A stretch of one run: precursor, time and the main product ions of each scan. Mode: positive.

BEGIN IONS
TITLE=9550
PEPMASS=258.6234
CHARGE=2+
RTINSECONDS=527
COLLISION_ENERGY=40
59.0319 446
61.0111 163
69.0704 102
73.0475 394
75.0267 381
77.0424 268
91.0581 375
93.0371 314
97.1014 87
105.0735 187
119.0875 106
136.9312 559
147.1184 108
154.9418 587
161.1346 84
172.9525 331
192.9581 90
210.9681 286
215.9521 236
227.0528 269
228.9782 211
245.0509 94
245.2298 926
319.1946 381
337.2043 286
455.1865 472
473.1971 999
474.2024 171
END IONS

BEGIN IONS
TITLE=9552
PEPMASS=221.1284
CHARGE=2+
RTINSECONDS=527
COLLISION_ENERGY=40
58.0658 211
90.9770 613
96.0810 16
138.0910 20
148.0755 15
160.0757 12
214.8428 29
221.1285 999
END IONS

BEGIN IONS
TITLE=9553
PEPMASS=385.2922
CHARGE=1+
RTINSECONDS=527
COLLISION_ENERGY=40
62.9824 12
81.0701 6
181.0731 6
215.1204 41
215.1457 7
217.1050 5
300.9726 12
317.2047 17
321.2111 7
339.2225 13
385.2924 999
END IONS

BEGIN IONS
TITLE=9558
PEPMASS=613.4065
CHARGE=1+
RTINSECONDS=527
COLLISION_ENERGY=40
159.9429 7
203.0542 8
248.9696 8
300.9764 20
328.2712 7
613.4072 999
END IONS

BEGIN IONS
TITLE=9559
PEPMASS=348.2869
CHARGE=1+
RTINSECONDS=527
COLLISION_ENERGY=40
56.9654 9
82.9454 9
90.9771 5
110.9758 6
136.0632 6
179.1428 8
215.2280 11
215.2536 54
300.9458 11
316.1952 26
317.1781 56
320.2270 10
334.2069 21
335.1909 16
348.2878 999
END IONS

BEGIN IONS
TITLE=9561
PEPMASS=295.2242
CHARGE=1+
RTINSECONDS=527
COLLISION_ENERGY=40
67.0545 25
69.0703 36
81.0700 42
84.9599 25
90.9771 946
95.0491 22
105.0006 19
158.9641 524
216.1465 26
216.1821 64
216.2221 62
220.2250 22
226.9518 192
272.0590 21
278.2217 25
295.2242 999
END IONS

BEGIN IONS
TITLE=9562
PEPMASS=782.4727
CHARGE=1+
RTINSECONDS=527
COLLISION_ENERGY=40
60.0815 35
71.0736 29
86.0969 249
98.9845 24
125.0000 185
146.9818 71
184.0733 999
599.5000 35
723.4940 37
END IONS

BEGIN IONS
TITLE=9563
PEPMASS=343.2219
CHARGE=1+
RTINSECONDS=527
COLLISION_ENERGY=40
53.9206 6
56.9653 13
62.9825 21
84.9602 84
90.9769 9
102.9705 6
181.0504 19
216.9954 19
217.0225 17
240.2324 12
266.1806 11
284.1893 80
300.9488 10
300.9841 7
302.2014 27
311.1881 7
312.1844 122
316.2137 8
330.1943 35
343.2217 999
END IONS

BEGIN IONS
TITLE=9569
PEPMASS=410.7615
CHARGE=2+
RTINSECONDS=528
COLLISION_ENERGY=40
67.0550 46
69.0707 26
71.0736 70
81.0704 61
86.0969 411
95.0860 55
109.1014 25
110.9756 34
125.0001 146
162.9472 33
163.0155 149
180.9575 48
181.0257 27
184.0733 64
198.9683 38
270.6419 36
319.1944 999
320.1981 128
321.2100 141
337.2049 673
338.2084 87
339.2208 185
343.2223 68
351.2211 70
443.2542 39
502.3290 690
503.3326 129
504.3445 203
END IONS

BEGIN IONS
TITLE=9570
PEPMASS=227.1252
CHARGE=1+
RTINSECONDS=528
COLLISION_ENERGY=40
90.9770 999
158.9641 186
227.1256 130
END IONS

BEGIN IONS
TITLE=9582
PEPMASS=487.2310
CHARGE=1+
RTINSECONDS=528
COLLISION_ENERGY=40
90.9771 33
136.9313 32
142.9386 158
154.9417 35
172.9517 15
192.9584 10
210.9677 23
220.9349 10
228.9793 11
288.9210 18
300.9756 19
319.1929 11
319.2272 6
337.2047 9
350.8918 28
363.2473 7
367.2817 40
383.2776 17
407.2746 28
418.8792 9
419.2180 5
455.1871 32
473.1977 74
487.2309 999
END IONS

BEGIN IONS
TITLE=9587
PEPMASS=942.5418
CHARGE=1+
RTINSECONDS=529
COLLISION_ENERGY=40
84.0317 160
86.0967 333
146.9814 366
268.8437 189
300.9484 822
300.9998 216
317.3551 211
318.3949 171
476.5560 223
509.4485 219
710.4632 320
747.4933 263
806.5734 999
END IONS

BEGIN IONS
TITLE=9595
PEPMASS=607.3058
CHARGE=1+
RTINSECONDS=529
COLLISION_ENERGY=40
195.1173 54
215.1202 658
300.9511 146
300.9870 91
539.3190 999
540.3198 85
END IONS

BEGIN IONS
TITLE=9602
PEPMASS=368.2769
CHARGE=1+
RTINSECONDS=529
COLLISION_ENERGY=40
56.9655 8
90.9771 14
213.0801 6
300.2303 39
300.9592 19
307.1922 5
319.1946 5
337.2051 33
355.2148 53
368.2770 999
END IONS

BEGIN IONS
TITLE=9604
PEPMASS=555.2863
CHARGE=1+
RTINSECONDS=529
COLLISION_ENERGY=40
56.9655 94
90.9771 85
98.9757 334
112.9913 222
116.9862 83
124.9905 48
131.0016 180
143.0018 59
149.0121 37
158.9966 249
173.0129 38
177.0076 87
185.0133 39
199.0287 59
219.0184 38
220.9350 35
275.0440 157
288.9219 75
293.0543 258
300.9552 71
311.0656 39
319.1942 366
337.2052 217
350.8934 51
379.2167 74
418.8802 50
487.2296 155
555.2919 999
END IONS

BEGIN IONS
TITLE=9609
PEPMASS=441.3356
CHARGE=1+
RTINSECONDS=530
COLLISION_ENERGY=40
55.0549 212
67.0550 477
69.0705 293
79.0546 168
81.0704 999
83.0861 146
90.9770 154
93.0702 322
95.0860 948
105.0701 206
107.0863 393
109.0649 165
109.1015 919
121.1012 257
123.1169 319
131.0855 174
133.1012 182
135.1167 207
137.1326 359
145.1015 166
147.1168 208
159.1170 164
173.0967 188
214.2324 404
214.2711 289
300.9675 217
313.2171 162
423.3236 300
END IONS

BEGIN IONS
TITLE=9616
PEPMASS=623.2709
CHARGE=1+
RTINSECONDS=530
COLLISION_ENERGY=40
120.9572 64
138.9678 288
152.9844 66
153.0165 53
170.9948 121
171.0970 56
180.9793 208
192.9792 84
194.9941 65
206.9954 211
223.0318 54
250.2664 52
300.9700 265
315.0365 794
359.1899 60
401.1972 999
411.9780 63
413.2011 120
577.2664 759
578.2727 92
END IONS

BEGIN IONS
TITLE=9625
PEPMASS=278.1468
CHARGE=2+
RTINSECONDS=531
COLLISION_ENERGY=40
67.0549 564
69.0706 167
79.0549 133
81.0705 847
83.0861 119
93.0703 269
95.0860 954
107.0859 244
109.1015 589
119.0858 106
121.1014 268
123.1170 286
131.0017 204
135.1168 234
137.1325 154
147.0308 290
147.1169 130
149.0122 102
149.1326 230
156.0362 184
159.1173 107
161.1323 117
163.1481 214
173.1327 157
177.1641 147
243.2108 458
261.2214 999
278.1459 806
END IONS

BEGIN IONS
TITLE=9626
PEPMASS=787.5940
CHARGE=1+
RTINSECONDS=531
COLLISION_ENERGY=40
60.0816 46
86.0970 253
87.1002 73
98.9843 25
124.9374 21
125.0001 201
126.0033 24
127.0043 39
184.0735 999
185.0772 342
186.0781 253
187.0814 27
213.9332 90
213.9590 27
300.9557 31
787.5959 36
END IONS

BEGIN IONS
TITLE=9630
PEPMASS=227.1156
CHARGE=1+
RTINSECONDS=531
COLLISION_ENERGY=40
90.9770 999
158.9641 198
END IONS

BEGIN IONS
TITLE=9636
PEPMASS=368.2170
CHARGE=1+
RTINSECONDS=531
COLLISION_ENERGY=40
90.9771 384
95.0855 66
300.2297 999
300.9688 178
301.2340 88
337.2059 226
355.2153 357
END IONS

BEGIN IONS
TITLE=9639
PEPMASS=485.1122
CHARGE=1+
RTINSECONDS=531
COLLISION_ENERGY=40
53.8993 27
53.9023 30
58.0355 15
78.9605 16
81.0705 16
86.0966 19
121.1000 17
224.0932 24
300.9561 54
357.0929 16
387.0985 19
424.1916 45
485.1125 999
END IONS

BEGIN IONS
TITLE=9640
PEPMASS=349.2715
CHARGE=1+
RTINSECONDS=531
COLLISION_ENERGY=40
56.9430 11
56.9656 29
58.0279 11
82.9454 23
84.9605 19
123.0805 43
179.1432 31
238.8649 15
241.0592 15
272.9779 15
300.9519 72
300.9949 21
304.1932 19
304.2619 18
317.1760 110
322.2064 46
335.2026 26
349.2750 999
END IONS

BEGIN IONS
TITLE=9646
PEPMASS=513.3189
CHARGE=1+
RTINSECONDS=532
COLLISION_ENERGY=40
57.0331 22
57.0367 18
81.0701 5
86.0969 6
90.9769 9
104.1071 11
184.0739 7
457.2317 9
495.3069 13
513.3176 999
END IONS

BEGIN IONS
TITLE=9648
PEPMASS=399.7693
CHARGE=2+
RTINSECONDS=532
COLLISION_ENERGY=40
56.9655 257
57.0704 79
71.0735 84
81.0704 66
86.0970 489
95.0856 92
97.0652 322
109.0651 333
125.0001 173
163.0157 211
184.0737 94
279.1617 128
297.1739 190
300.9613 186
313.2047 134
319.1942 147
320.1961 97
321.2106 576
322.2124 102
337.2054 75
338.2085 75
339.2210 999
340.2231 179
353.1974 76
353.2367 71
419.2565 67
478.3291 883
479.3327 282
END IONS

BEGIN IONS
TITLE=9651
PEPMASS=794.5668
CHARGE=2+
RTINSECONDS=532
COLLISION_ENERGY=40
198.9741 311
215.2830 352
484.3240 999
END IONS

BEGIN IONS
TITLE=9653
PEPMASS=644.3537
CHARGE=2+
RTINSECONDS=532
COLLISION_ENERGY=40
89.0601 21
111.0420 16
199.0935 18
221.6490 21
221.6703 19
243.1197 18
271.1501 25
287.1427 19
300.9367 20
300.9800 24
315.0323 29
315.1791 14
375.1965 26
401.1922 25
419.2247 18
423.1773 16
459.2765 21
463.2487 25
507.2754 15
551.2990 21
576.2748 18
595.3285 26
639.3488 21
644.3478 999
655.3442 16
815.4601 16
1265.7289 74
1266.7026 57
END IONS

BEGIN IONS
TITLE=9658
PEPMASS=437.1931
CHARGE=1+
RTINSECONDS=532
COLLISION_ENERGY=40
56.9653 26
95.0853 9
119.0847 7
127.9942 8
192.8559 7
216.8218 12
216.8467 54
300.9496 13
300.9829 8
317.1366 11
317.1786 173
318.1797 8
335.1882 29
391.2139 29
437.1914 999
END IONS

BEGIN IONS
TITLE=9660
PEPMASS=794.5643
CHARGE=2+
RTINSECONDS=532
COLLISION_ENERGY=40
213.8270 704
484.3248 999
632.5618 285
END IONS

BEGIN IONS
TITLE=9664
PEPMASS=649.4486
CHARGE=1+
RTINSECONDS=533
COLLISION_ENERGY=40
51.9469 16
178.8546 13
300.9489 47
301.0083 15
301.1623 17
649.4500 999
END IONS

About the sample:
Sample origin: Triticum aestivum
Instrument: Thermo Q Exactive HF-X Orbitrap
This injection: method: positive polarity, C18; strain: Zhoumai 22; extract: 80% methanol; material: grain; chromatography: Reversed phase; Thermo Hypersil GOLD C18 (100 x 2.1mm, 1.9um); sample source: wheat grains
Study: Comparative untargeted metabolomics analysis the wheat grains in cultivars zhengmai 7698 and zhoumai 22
